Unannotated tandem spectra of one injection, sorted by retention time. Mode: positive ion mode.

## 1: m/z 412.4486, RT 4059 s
- (268.3195, 1)
- (283.3323, 49)
- (284.3303, 34)
- (300.3393, 100)
- (300.9874, 2)

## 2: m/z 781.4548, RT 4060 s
- (340.0615, 19)
- (389.4051, 42)
- (392.3488, 5)
- (407.3701, 100)
- (408.0862, 3)
- (724.6176, 4)
- (725.6385, 26)
- (762.7974, 13)
- (763.8063, 32)
- (764.4919, 27)

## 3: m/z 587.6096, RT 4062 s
- (167.1011, 5)
- (177.2015, 2)
- (191.1760, 4)
- (529.5842, 4)
- (530.6769, 4)
- (531.5506, 3)
- (551.6072, 3)
- (569.6082, 46)
- (570.6181, 3)
- (587.6158, 100)

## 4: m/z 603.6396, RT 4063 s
- (165.1592, 6)
- (265.2460, 20)
- (321.3269, 6)
- (519.5515, 6)
- (545.7136, 8)
- (561.6478, 6)
- (567.6255, 8)
- (584.6978, 7)
- (585.6462, 100)
- (586.7266, 8)

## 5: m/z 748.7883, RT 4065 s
- (184.0842, 25)
- (364.3022, 15)
- (607.7208, 9)
- (690.8469, 8)
- (692.7012, 9)
- (701.8459, 63)
- (712.7726, 11)
- (713.7639, 10)
- (730.8124, 100)
- (731.8180, 90)

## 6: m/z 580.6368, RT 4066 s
- (272.3303, 42)
- (296.3535, 21)
- (300.3440, 70)
- (314.3114, 48)
- (324.3753, 17)
- (328.3823, 72)
- (356.3938, 48)
- (519.5507, 33)
- (562.6516, 100)
- (563.6067, 55)

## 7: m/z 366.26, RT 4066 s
- (109.1020, 16)
- (226.2639, 13)
- (310.3210, 14)
- (311.2418, 23)
- (320.1341, 15)
- (321.2294, 14)
- (322.4013, 19)
- (340.1090, 15)
- (348.3220, 100)
- (349.3627, 54)

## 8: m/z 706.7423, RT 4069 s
- (95.0848, 4)
- (97.1007, 4)
- (109.1008, 5)
- (111.1162, 4)
- (121.1013, 4)
- (123.1162, 4)
- (184.0726, 100)
- (262.2155, 4)
- (398.3971, 3)
- (706.7444, 31)

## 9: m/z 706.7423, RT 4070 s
- (184.1033, 15)
- (646.7760, 7)
- (648.7447, 8)
- (650.6754, 4)
- (660.9362, 4)
- (670.7277, 7)
- (671.8619, 6)
- (674.8286, 5)
- (688.7732, 100)
- (689.7973, 48)

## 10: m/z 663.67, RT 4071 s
- (95.0847, 3)
- (97.1003, 3)
- (109.1006, 3)
- (123.1167, 4)
- (341.3648, 2)
- (439.2019, 3)
- (495.2637, 67)
- (551.3265, 100)
- (607.3892, 64)
- (645.6766, 8)

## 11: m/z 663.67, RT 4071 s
- (551.3087, 14)
- (607.3941, 100)
- (608.5481, 1)
- (627.6809, 1)
- (644.9949, 2)
- (645.6957, 20)
- (646.7783, 4)

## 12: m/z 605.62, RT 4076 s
- (177.1175, 6)
- (191.1224, 5)
- (265.2645, 9)
- (547.5421, 66)
- (555.6063, 34)
- (569.6161, 16)
- (573.6028, 24)
- (586.6872, 8)
- (587.6426, 100)
- (588.6274, 13)

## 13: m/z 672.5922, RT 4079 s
- (149.9985, 5)
- (284.3575, 100)
- (330.2637, 1)
- (402.2873, 10)
- (420.3078, 38)
- (609.6694, 1)
- (614.6559, 1)
- (653.8157, 2)
- (654.7250, 13)
- (655.6566, 5)

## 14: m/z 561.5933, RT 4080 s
- (123.1366, 9)
- (137.0758, 11)
- (165.1853, 8)
- (205.1710, 12)
- (223.2155, 16)
- (339.4183, 38)
- (435.4131, 8)
- (542.7521, 8)
- (543.6240, 100)
- (544.5652, 17)

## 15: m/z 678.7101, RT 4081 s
- (352.3925, 3)
- (353.3958, 1)
- (356.3876, 1)
- (366.3717, 3)
- (367.3752, 1)
- (660.7001, 2)
- (661.7023, 1)
- (662.7161, 1)
- (678.7099, 100)

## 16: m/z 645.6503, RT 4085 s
- (393.3521, 9)
- (435.4104, 9)
- (449.4253, 9)
- (463.4478, 9)
- (477.4202, 10)
- (505.5021, 10)
- (519.5202, 9)
- (561.5938, 11)
- (609.6569, 11)
- (627.6689, 100)

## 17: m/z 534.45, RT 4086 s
- (264.2666, 44)
- (265.2593, 52)
- (266.2633, 86)
- (280.3072, 23)
- (294.3279, 24)
- (308.3353, 100)
- (490.5297, 15)
- (504.5559, 53)
- (506.5794, 39)
- (516.5468, 50)

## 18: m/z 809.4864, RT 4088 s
- (184.1554, 2)
- (319.3870, 2)
- (339.9661, 15)
- (417.4232, 48)
- (435.4394, 100)
- (436.1049, 2)
- (753.6522, 8)
- (790.8525, 5)
- (791.8344, 13)
- (792.5272, 17)

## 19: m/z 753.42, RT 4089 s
- (95.0846, 2)
- (109.1007, 3)
- (123.1166, 2)
- (340.0026, 2)
- (585.4389, 4)
- (640.4904, 4)
- (641.5032, 94)
- (695.5419, 2)
- (696.5526, 16)
- (697.5640, 100)

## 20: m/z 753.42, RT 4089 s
- (361.3922, 2)
- (379.4162, 5)
- (392.3334, 2)
- (641.6245, 8)
- (695.7090, 3)
- (696.6912, 27)
- (697.6564, 100)
- (734.7802, 3)
- (735.8121, 4)
- (736.6057, 2)

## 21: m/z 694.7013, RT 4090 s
- (337.3029, 7)
- (338.2853, 7)
- (340.3526, 7)
- (424.4207, 7)
- (631.6337, 36)
- (639.4894, 18)
- (659.6806, 8)
- (676.7321, 61)
- (677.6683, 34)
- (694.7099, 100)

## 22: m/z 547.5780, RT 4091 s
- (151.1256, 14)
- (193.1696, 14)
- (296.3538, 10)
- (306.2892, 12)
- (307.3032, 12)
- (421.4591, 10)
- (463.5605, 11)
- (529.5634, 95)
- (530.5080, 49)
- (547.5699, 100)

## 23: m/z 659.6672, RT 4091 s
- (95.0850, 3)
- (97.1007, 2)
- (109.1006, 4)
- (123.1164, 3)
- (252.2679, 11)
- (264.2676, 100)
- (282.2782, 19)
- (292.2987, 2)
- (396.4175, 2)
- (642.6550, 6)

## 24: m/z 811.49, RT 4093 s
- (321.3199, 5)
- (340.0533, 23)
- (340.9959, 8)
- (342.1024, 13)
- (435.4875, 90)
- (436.4648, 50)
- (437.4408, 100)
- (793.0775, 16)
- (793.9467, 24)
- (794.6131, 42)

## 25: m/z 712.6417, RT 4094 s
- (439.4330, 48)
- (467.4451, 97)
- (468.3125, 2)
- (495.5028, 100)
- (496.2070, 2)
- (523.5247, 5)
- (694.7720, 3)

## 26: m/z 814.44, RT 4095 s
- (184.0232, 67)
- (476.3947, 43)
- (502.4711, 30)
- (521.4298, 25)
- (543.4832, 21)
- (547.5045, 19)
- (629.5449, 100)
- (795.8458, 90)
- (796.8109, 87)
- (797.7050, 58)

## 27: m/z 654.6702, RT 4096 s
- (329.4034, 3)
- (356.3555, 3)
- (357.4034, 3)
- (598.5697, 5)
- (601.7645, 3)
- (608.6817, 5)
- (619.6865, 5)
- (622.7273, 4)
- (636.6640, 15)
- (654.6638, 100)

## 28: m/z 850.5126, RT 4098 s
- (95.0842, 2)
- (124.9992, 3)
- (184.0726, 100)
- (188.7901, 2)
- (238.0611, 1)
- (414.6535, 1)
- (504.1903, 2)
- (530.2759, 1)
- (710.0953, 1)
- (738.5627, 3)

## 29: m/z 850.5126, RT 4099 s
- (184.0337, 38)
- (549.5623, 13)
- (577.5263, 19)
- (625.7538, 14)
- (793.9965, 20)
- (794.7498, 48)
- (815.8353, 33)
- (831.8840, 46)
- (832.9026, 100)
- (833.8934, 40)

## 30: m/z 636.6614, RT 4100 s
- (340.3941, 8)
- (341.3553, 9)
- (353.3829, 7)
- (371.4310, 8)
- (581.4547, 18)
- (591.7756, 32)
- (602.6728, 26)
- (603.7338, 7)
- (619.7219, 100)
- (620.7079, 97)

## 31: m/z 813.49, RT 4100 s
- (184.0287, 58)
- (418.4557, 15)
- (419.4948, 24)
- (436.5215, 28)
- (437.4778, 44)
- (438.5079, 12)
- (628.6174, 10)
- (795.0153, 47)
- (795.8438, 100)
- (796.7278, 34)

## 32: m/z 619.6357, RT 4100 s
- (95.0848, 86)
- (97.1005, 87)
- (99.0799, 40)
- (109.1007, 100)
- (111.1162, 82)
- (123.1164, 100)
- (125.1320, 34)
- (137.1320, 51)
- (151.1475, 33)
- (601.6237, 49)

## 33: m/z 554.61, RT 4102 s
- (283.3182, 1)
- (296.3304, 26)
- (297.3337, 35)
- (298.3371, 5)
- (300.3253, 3)
- (301.3283, 4)
- (535.5993, 18)
- (536.6029, 6)
- (554.6126, 100)

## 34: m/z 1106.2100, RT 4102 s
- (296.3304, 8)
- (297.3338, 6)
- (298.3371, 1)
- (534.5971, 2)
- (535.5997, 3)
- (536.6036, 1)
- (552.6068, 60)
- (553.6095, 100)
- (554.6125, 48)
- (555.6147, 7)

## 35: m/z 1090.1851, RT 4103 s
- (296.9099, 1)
- (520.9575, 1)
- (535.2249, 1)
- (538.8301, 100)
- (539.6259, 20)
- (552.7780, 98)
- (553.5548, 21)

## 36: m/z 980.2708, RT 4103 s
- (149.0441, 87)
- (221.0833, 88)
- (225.0420, 54)
- (266.9979, 27)
- (281.0499, 100)
- (285.0084, 43)
- (299.0605, 61)
- (341.0161, 83)
- (355.0685, 41)
- (359.0269, 57)

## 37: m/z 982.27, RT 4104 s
- (149.0442, 86)
- (221.0833, 94)
- (225.0419, 54)
- (281.0500, 100)
- (282.0498, 34)
- (299.0608, 51)
- (341.0164, 76)
- (342.0160, 42)
- (355.0680, 67)
- (359.0278, 45)

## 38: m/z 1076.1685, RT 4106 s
- (268.2990, 4)
- (296.3303, 12)
- (297.3339, 4)
- (524.5746, 100)
- (525.5782, 69)
- (534.5958, 2)
- (538.5916, 2)
- (539.5934, 2)
- (552.6061, 100)
- (553.6093, 79)

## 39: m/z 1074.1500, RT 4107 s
- (465.3719, 2)
- (487.5223, 5)
- (522.6017, 100)
- (524.5831, 57)
- (550.6447, 73)
- (552.6436, 84)
- (609.5020, 3)
- (714.6830, 4)
- (1056.1167, 16)
- (1057.0682, 5)

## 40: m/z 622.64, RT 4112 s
- (267.2671, 100)
- (282.3143, 5)
- (295.2986, 5)
- (300.3251, 5)
- (323.3295, 81)
- (338.3769, 4)
- (356.3875, 6)
- (593.6402, 5)
- (604.6342, 16)
- (622.6340, 14)

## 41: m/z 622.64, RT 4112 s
- (267.2591, 79)
- (295.2812, 5)
- (300.3347, 15)
- (323.3331, 100)
- (356.3831, 23)
- (587.6030, 9)
- (593.6638, 13)
- (594.6461, 6)
- (604.6696, 69)
- (605.6895, 15)

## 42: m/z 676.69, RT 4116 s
- (321.3593, 7)
- (620.6907, 6)
- (630.8328, 4)
- (640.6897, 6)
- (641.6992, 15)
- (644.7101, 5)
- (648.7992, 8)
- (649.7224, 4)
- (658.7383, 76)
- (659.6976, 100)

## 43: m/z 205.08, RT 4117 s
- (124.0694, 72)
- (135.1166, 100)
- (135.9959, 71)
- (149.1829, 73)
- (194.0794, 67)

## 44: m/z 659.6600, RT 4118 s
- (309.2760, 10)
- (323.2739, 9)
- (365.3774, 11)
- (393.3990, 9)
- (407.3622, 10)
- (421.4312, 8)
- (435.4558, 9)
- (449.4199, 9)
- (623.8088, 9)
- (641.7156, 100)

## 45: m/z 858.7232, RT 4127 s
- (184.0640, 100)
- (620.6468, 2)
- (673.7148, 2)
- (717.8049, 14)
- (799.0166, 2)
- (802.8190, 2)
- (812.9832, 2)
- (822.9675, 2)
- (840.0012, 4)
- (840.9648, 15)

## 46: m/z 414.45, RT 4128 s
- (340.4562, 1)
- (356.5287, 10)
- (357.5146, 77)
- (358.4297, 100)

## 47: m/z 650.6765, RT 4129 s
- (295.2986, 13)
- (308.3304, 2)
- (312.3246, 3)
- (323.3296, 12)
- (326.3407, 18)
- (340.3563, 8)
- (354.3718, 12)
- (368.3875, 4)
- (632.6682, 46)
- (650.6782, 100)

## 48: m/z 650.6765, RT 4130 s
- (295.2320, 9)
- (323.3682, 10)
- (326.3384, 21)
- (354.3805, 19)
- (366.4053, 3)
- (537.5849, 5)
- (604.7216, 4)
- (615.7423, 8)
- (632.6901, 100)
- (633.6533, 43)

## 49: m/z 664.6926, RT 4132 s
- (340.3704, 6)
- (552.4302, 5)
- (590.7504, 4)
- (607.7665, 8)
- (608.4925, 38)
- (611.7172, 12)
- (628.8351, 5)
- (629.7644, 100)
- (646.8380, 30)
- (647.7494, 31)

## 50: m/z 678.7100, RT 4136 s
- (323.3467, 13)
- (366.4263, 9)
- (379.4024, 6)
- (382.4296, 5)
- (594.7092, 47)
- (642.6924, 6)
- (643.7542, 16)
- (650.8706, 4)
- (660.7556, 100)
- (661.7076, 62)

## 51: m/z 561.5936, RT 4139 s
- (351.4023, 12)
- (379.4311, 12)
- (393.4190, 15)
- (407.4760, 13)
- (421.4823, 15)
- (435.5068, 15)
- (463.4781, 14)
- (477.5418, 16)
- (505.5186, 13)
- (543.6142, 100)

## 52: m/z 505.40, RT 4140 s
- (109.1489, 8)
- (123.1394, 11)
- (125.0888, 9)
- (137.1515, 12)
- (151.1771, 15)
- (393.4136, 6)
- (447.3746, 12)
- (486.6683, 15)
- (487.5034, 100)
- (488.5399, 28)

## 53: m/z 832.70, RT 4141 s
- (184.0435, 100)
- (184.9556, 1)
- (594.5737, 3)
- (647.7797, 1)
- (772.7805, 2)
- (776.7921, 1)
- (797.8168, 2)
- (813.9299, 3)
- (814.9186, 11)
- (815.8748, 4)

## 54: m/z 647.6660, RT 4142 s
- (149.1004, 6)
- (191.1748, 8)
- (373.3833, 29)
- (391.3933, 52)
- (589.6780, 26)
- (591.4197, 9)
- (597.7119, 10)
- (611.6879, 37)
- (615.6792, 11)
- (629.6928, 100)

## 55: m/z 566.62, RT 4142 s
- (267.2672, 2)
- (282.3147, 3)
- (296.3300, 2)
- (298.3092, 3)
- (300.3251, 11)
- (310.3460, 2)
- (370.3666, 4)
- (536.5745, 1)
- (548.6139, 2)
- (566.6219, 100)

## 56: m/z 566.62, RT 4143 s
- (267.3372, 10)
- (282.3486, 19)
- (298.3214, 26)
- (299.3649, 6)
- (300.3329, 72)
- (370.3826, 39)
- (442.4613, 5)
- (536.6106, 9)
- (548.6399, 53)
- (549.5906, 100)

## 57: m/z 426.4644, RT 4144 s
- (100.1116, 1)
- (114.1272, 1)
- (282.3145, 1)
- (324.3617, 2)
- (338.3769, 90)
- (339.3847, 7)
- (340.3926, 7)
- (356.3875, 65)
- (382.4394, 3)
- (426.4651, 100)

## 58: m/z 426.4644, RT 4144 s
- (282.3899, 1)
- (324.5012, 2)
- (338.4614, 100)
- (339.4176, 54)
- (340.4142, 5)
- (356.4468, 61)
- (382.4926, 4)

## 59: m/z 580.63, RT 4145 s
- (282.3148, 2)
- (296.3301, 3)
- (300.3251, 12)
- (324.3612, 1)
- (328.3568, 1)
- (342.3354, 1)
- (356.3891, 1)
- (370.3671, 1)
- (562.6313, 1)
- (580.6364, 100)

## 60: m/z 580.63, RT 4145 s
- (282.3423, 10)
- (296.3659, 19)
- (300.3529, 100)
- (301.3082, 9)
- (324.3755, 8)
- (342.3736, 14)
- (370.3812, 10)
- (561.6341, 13)
- (562.6704, 60)
- (563.6055, 89)

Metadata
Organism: Homo sapiens
MS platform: LTQ Orbitrap Velos
Extract: MPLEx chloroform phase (lipids)
Time: 48 h
Method: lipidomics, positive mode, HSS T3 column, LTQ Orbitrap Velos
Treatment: mock infection
Material: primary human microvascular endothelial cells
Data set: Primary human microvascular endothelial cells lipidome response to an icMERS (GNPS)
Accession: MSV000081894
